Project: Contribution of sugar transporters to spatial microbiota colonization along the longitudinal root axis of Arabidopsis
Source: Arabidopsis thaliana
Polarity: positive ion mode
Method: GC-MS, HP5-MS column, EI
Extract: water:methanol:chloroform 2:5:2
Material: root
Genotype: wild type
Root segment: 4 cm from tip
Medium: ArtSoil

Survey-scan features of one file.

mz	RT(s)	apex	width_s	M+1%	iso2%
217.099	1112	5.3e3	2	-	-
217.093	1117	4.4e3	5	-	-
217.096	1123	5.7e3	7	-	-
165.127	1126	3.3e3	1	-	-
221.083	1130	2.7e3	3	26	-
361.166	1130	6.5e3	2	34	18
217.099	1131	7.9e3	4	-	-
166.067	1131	7.6e3	2	18	-
205.100	1133	7.5e3	2	-	-
117.071	1135	6.1e3	2	13	-
97.100	1135	5.1e3	2	10	-
231.117	1135	2.8e3	2	-	-
217.102	1135	1.9e4	2	-	-
273.130	1135	1.1e4	2	27	10
363.179	1135	9.5e3	2	32	17
191.089	1135	7.9e3	2	18	10
157.067	1135	5.6e3	2	16	-
83.084	1135	4.9e3	2	-	-
69.069	1135	4.8e3	2	-	-
401.377	1135	4.3e3	1	40	-
103.056	1135	4.2e3	2	-	-
93.037	1135	3.3e3	2	13	-
89.041	1135	3.2e3	2	-	-
155.086	1135	3.1e3	2	-	-
71.085	1135	3.1e3	2	9	-
111.115	1135	3.0e3	2	-	-
319.154	1136	5.3e3	2	-	-
257.099	1136	4.5e3	2	24	-
245.134	1136	3.2e3	2	-	-
183.082	1136	3.2e3	2	-	-
78.030	1138	5.6e3	132	-	-
271.115	1139	7.9e3	2	26	-
289.148	1139	2.8e3	2	-	-
172.113	1139	1.9e4	2	13	5
84.080	1139	1.4e4	2	-	-
169.066	1139	1.0e4	2	18	-
129.070	1139	8.9e3	1	-	-
243.119	1139	8.0e3	2	-	-
191.088	1139	7.5e3	2	19	-
189.074	1139	6.6e3	2	23	-
319.154	1139	6.2e3	2	-	-
117.036	1139	5.2e3	1	-	-
133.013	1139	4.6e3	2	-	-
200.107	1139	3.9e3	2	-	-
305.136	1139	3.8e3	1	-	-
184.077	1139	3.5e3	2	-	-
82.066	1139	3.2e3	2	-	-
220.095	1139	3.0e3	1	-	-
331.152	1139	2.9e3	2	-	-
229.105	1139	2.7e3	2	-	-
143.053	1139	2.6e3	1	-	-
129.035	1140	6.8e3	1	-	-
103.055	1140	4.9e3	2	-	-
157.066	1140	3.6e3	3	-	-
200.109	1140	3.5e3	2	-	-
100.075	1140	3.4e3	2	-	-
205.096	1140	5.1e3	2	-	-
324.986	1141	2.0e4	2	-	-
265.024	1141	1.5e4	2	-	-
399.003	1141	1.5e4	2	42	-
475.000	1141	1.2e4	2	43	35
279.068	1141	1.1e4	2	-	-
489.053	1141	9.5e3	2	-	-
205.052	1141	9.3e3	2	-	-
359.061	1141	9.0e3	2	-	-
325.985	1141	7.1e3	2	-	-
133.046	1141	7.0e3	3	-	-
433.080	1141	6.9e3	2	30	10
145.085	1141	6.4e3	2	-	-
225.045	1141	5.5e3	2	-	-
490.055	1141	5.0e3	2	-	-
248.989	1141	5.0e3	2	-	-
384.961	1141	4.5e3	2	-	-
594.934	1141	4.4e3	2	61	44
473.022	1141	4.1e3	2	50	-
799.176	1141	4.1e3	1	-	-
353.085	1141	3.7e3	2	-	-
563.072	1141	3.6e3	2	49	33
323.004	1141	3.5e3	2	36	-
491.050	1141	3.3e3	2	40	-
518.943	1141	3.3e3	2	-	-
285.041	1141	3.0e3	1	-	-
150.052	1141	2.9e3	3	-	-
414.053	1141	2.8e3	1	-	-
460.951	1141	1.3e4	2	49	30
339.036	1141	1.1e4	2	38	-
534.968	1141	9.0e3	2	48	36
458.970	1141	8.8e3	2	43	-
131.034	1141	8.5e3	3	-	-
413.052	1141	5.8e3	2	-	-
191.026	1141	5.8e3	1	-	-
532.984	1141	5.2e3	2	50	-
299.062	1141	5.1e3	2	32	21
487.070	1141	4.0e3	2	-	-
280.071	1141	3.9e3	2	-	-
549.017	1141	3.0e3	2	54	37
382.971	1141	2.9e3	2	36	-
361.166	1144	2.6e3	1	37	-
217.096	1148	5.8e3	5	-	-
361.165	1149	6.0e3	2	35	-
204.098	1150	8.5e3	4	-	-
191.090	1150	2.9e3	5	-	-
217.100	1150	9.1e3	2	-	-
331.154	1150	5.3e3	2	37	22
183.081	1150	4.6e3	2	-	-
189.074	1150	2.5e3	3	-	-
218.105	1150	3.0e3	3	-	-
169.068	1150	2.8e3	3	15	-
129.070	1150	2.4e3	6	-	-
217.094	1152	5.7e3	1	-	-
371.296	1153	6.6e3	2	31	11
217.093	1160	5.9e3	8	-	-
361.164	1161	4.6e3	2	-	-
254.112	1161	2.9e3	2	-	-
133.014	1161	2.5e3	14	-	-
221.082	1164	8.9e3	2	22	15
295.099	1164	4.4e3	2	31	26
355.067	1164	2.8e3	5	-	-
282.050	1164	2.4e3	17	-	-
369.118	1164	3.4e3	2	40	26
117.036	1168	1.5e4	2	11	7
397.346	1168	7.7e3	1	36	9
129.038	1168	6.6e3	2	-	-
253.016	1168	2.9e3	2	-	-
412.369	1168	2.8e3	1	39	-
217.093	1169	6.1e3	9	-	-
217.088	1172	4.2e3	3	-	-
133.014	1172	2.5e3	4	-	-
217.084	1174	3.8e3	1	-	-
217.089	1178	4.7e3	9	-	-
221.082	1178	3.9e3	2	18	17
133.018	1184	2.5e3	3	-	-
78.034	1186	4.7e3	16	-	-
239.059	1190	1.3e4	2	-	-
278.129	1190	6.0e3	2	-	-
213.077	1190	5.1e3	2	-	-
178.071	1190	4.5e3	2	-	-
368.874	1190	4.4e3	1	-	-
258.247	1190	3.4e3	1	-	-
175.054	1190	2.2e4	2	-	-
289.124	1190	2.1e4	2	-	-
242.111	1190	2.0e4	1	-	-
304.150	1190	2.0e4	2	-	-
228.127	1190	1.9e4	2	-	-
156.075	1190	1.9e4	2	-	-
256.094	1190	1.8e4	2	-	-
116.031	1190	1.8e4	1	-	-
91.057	1190	1.8e4	2	-	-
76.030	1190	1.8e4	2	-	-
72.039	1190	1.7e4	2	-	-
275.114	1190	1.7e4	2	24	-
140.064	1190	1.6e4	2	-	-
101.006	1190	1.6e4	2	-	-
377.163	1190	1.5e4	2	-	-
135.025	1190	1.5e4	1	-	-
360.159	1190	1.5e4	2	-	-
433.203	1190	1.3e4	2	42	-
277.145	1190	1.3e4	2	-	-
359.150	1190	1.3e4	2	-	-
83.047	1190	1.3e4	1	-	-
375.174	1190	1.3e4	2	-	-
481.228	1190	1.2e4	1	40	26
202.089	1190	1.2e4	2	-	-
467.213	1190	1.2e4	2	45	31
161.080	1190	1.2e4	2	-	-
335.154	1190	1.2e4	2	27	-
83.015	1190	1.1e4	2	-	-
102.048	1190	1.1e4	2	-	-
234.104	1190	1.1e4	2	-	-
379.162	1190	1.1e4	1	-	-
154.077	1190	1.0e4	2	-	-
187.076	1190	1.0e4	1	-	-
381.174	1190	9.6e3	2	40	-
125.042	1190	9.2e3	2	-	-
182.073	1190	8.5e3	2	-	-
343.152	1190	8.5e3	2	-	-
378.166	1190	8.5e3	2	-	-
270.109	1190	8.5e3	2	-	-
67.054	1190	8.5e3	2	-	-
97.032	1190	8.5e3	2	-	-
87.026	1190	8.1e3	1	-	-
449.202	1190	7.7e3	2	-	-
310.126	1190	7.7e3	2	49	-
114.047	1190	7.5e3	2	-	-
301.128	1190	6.8e3	2	-	-
235.101	1190	6.7e3	2	-	-
405.171	1190	6.6e3	2	-	-
287.114	1190	6.5e3	2	-	-
278.134	1190	6.5e3	2	-	-
565.268	1190	6.4e3	2	55	-
99.058	1190	6.1e3	2	-	-
211.077	1190	5.5e3	1	-	-
60.031	1190	4.8e3	2	-	-
266.106	1190	4.8e3	2	-	-
288.118	1190	4.7e3	2	-	-
67.018	1190	4.6e3	2	-	-
315.126	1190	4.6e3	1	-	-
525.232	1190	4.3e3	2	-	-
88.034	1190	3.8e3	2	-	-
394.177	1190	3.7e3	2	-	-
